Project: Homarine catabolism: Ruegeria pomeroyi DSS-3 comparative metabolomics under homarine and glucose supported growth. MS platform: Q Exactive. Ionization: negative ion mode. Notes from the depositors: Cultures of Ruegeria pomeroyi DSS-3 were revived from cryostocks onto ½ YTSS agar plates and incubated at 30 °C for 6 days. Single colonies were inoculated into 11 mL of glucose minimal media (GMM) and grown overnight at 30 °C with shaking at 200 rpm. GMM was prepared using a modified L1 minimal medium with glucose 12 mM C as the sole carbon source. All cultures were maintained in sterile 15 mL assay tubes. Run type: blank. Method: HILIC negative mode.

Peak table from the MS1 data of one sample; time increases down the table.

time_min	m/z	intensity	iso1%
8.23	216.8977	1.8e5	-
8.23	304.6802	1.2e5	-
8.23	224.7624	1.1e5	-
8.23	162.8401	7.1e4	-
8.23	358.8559	5.9e4	-
8.23	115.0389	5.7e4	-
8.23	116.0243	5.0e4	-
8.25	174.9060	1.4e5	-
8.25	90.9701	7.1e4	-
8.25	307.6776	5.4e4	-
8.26	123.9412	5.3e4	-
8.28	148.0506	3.3e5	-
8.28	105.0446	2.9e5	-
8.28	171.0668	2.8e5	-
8.28	121.0508	2.5e5	-
8.28	157.0510	2.3e5	-
8.28	95.0239	1.7e5	-
8.28	147.0667	1.6e5	-
8.28	138.0662	1.6e5	-
8.28	176.9039	1.5e5	-
8.28	214.0804	1.4e5	-
8.28	172.0620	1.2e5	-
8.28	97.0395	1.2e5	-
8.28	96.0555	1.1e5	-
8.28	198.0779	1.0e5	-
8.28	169.8488	9.4e4	-
8.28	306.6781	9.2e4	-
8.28	100.0392	9.1e4	-
8.28	137.0346	8.4e4	-
8.28	187.0619	8.4e4	-
8.28	72.0079	6.1e4	-
8.28	160.0507	6.0e4	-
8.28	146.0349	5.2e4	-
8.30	107.0239	1.6e5	-
8.30	74.0235	9.1e4	-
8.30	286.7310	5.0e4	-
8.30	356.8579	4.8e4	-
8.31	253.8835	2.0e5	-
8.31	63.9994	6.4e4	-
8.31	460.7819	5.7e4	-
8.31	138.0187	5.1e4	-
8.33	222.7644	1.2e5	-
8.33	299.6850	1.2e5	-
8.33	140.9851	6.9e4	-
8.33	61.0266	5.3e4	-
8.33	154.0864	5.2e4	-
8.35	255.8814	2.2e5	-
8.35	61.0167	1.5e5	-
8.35	360.8715	1.1e5	-
8.35	171.1383	6.8e4	-
8.35	292.0045	6.2e4	-
8.35	123.8953	4.3e4	-
8.36	186.0778	1.8e5	-
8.36	202.0728	8.8e4	-
8.36	119.0603	7.2e4	-
8.38	61.0007	2.6e5	-
8.38	61.0169	1.9e5	-
8.38	61.9981	1.1e5	-
8.38	242.1036	4.8e4	-
8.38	61.0047	4.7e4	-
8.38	281.2488	3.8e4	-
8.40	125.0345	1.2e5	-
8.43	131.0353	3.1e5	-
8.43	148.0507	2.8e5	-
8.43	163.0617	2.8e5	-
8.43	136.0506	2.8e5	-
8.43	107.0432	2.8e5	-
8.43	133.0509	2.7e5	-
8.43	66.0085	2.6e5	-
8.43	123.0553	2.6e5	-
8.43	130.0400	2.6e5	-
8.43	159.0667	2.6e5	-
8.43	134.0350	2.4e5	-
8.43	111.0552	1.8e5	-
8.43	162.0665	1.7e5	-
8.43	108.0192	1.7e5	-
8.43	177.0773	1.5e5	-
8.43	175.0618	1.4e5	-
8.43	134.0713	1.4e5	-
8.43	93.0082	1.4e5	-
8.43	189.0775	1.2e5	-
8.43	149.0459	1.1e5	-
8.43	90.0086	1.1e5	-
8.43	144.0557	1.1e5	-
8.43	121.0396	1.1e5	-
8.43	146.0714	9.7e4	-
8.43	198.0780	9.4e4	-
8.43	190.0727	8.6e4	-
8.43	133.0397	5.1e4	-
8.45	333.8589	1.1e5	-
8.45	167.8507	7.1e4	-
8.46	235.1211	7.2e4	-
8.46	314.8488	4.5e4	-
8.48	61.0359	1.1e5	-
8.48	331.8612	8.8e4	-
8.48	87.0187	5.6e4	-
8.49	214.0803	1.5e5	-
8.49	92.0493	7.5e4	-
8.49	473.2826	6.8e4	-
8.51	410.8366	1.5e5	-
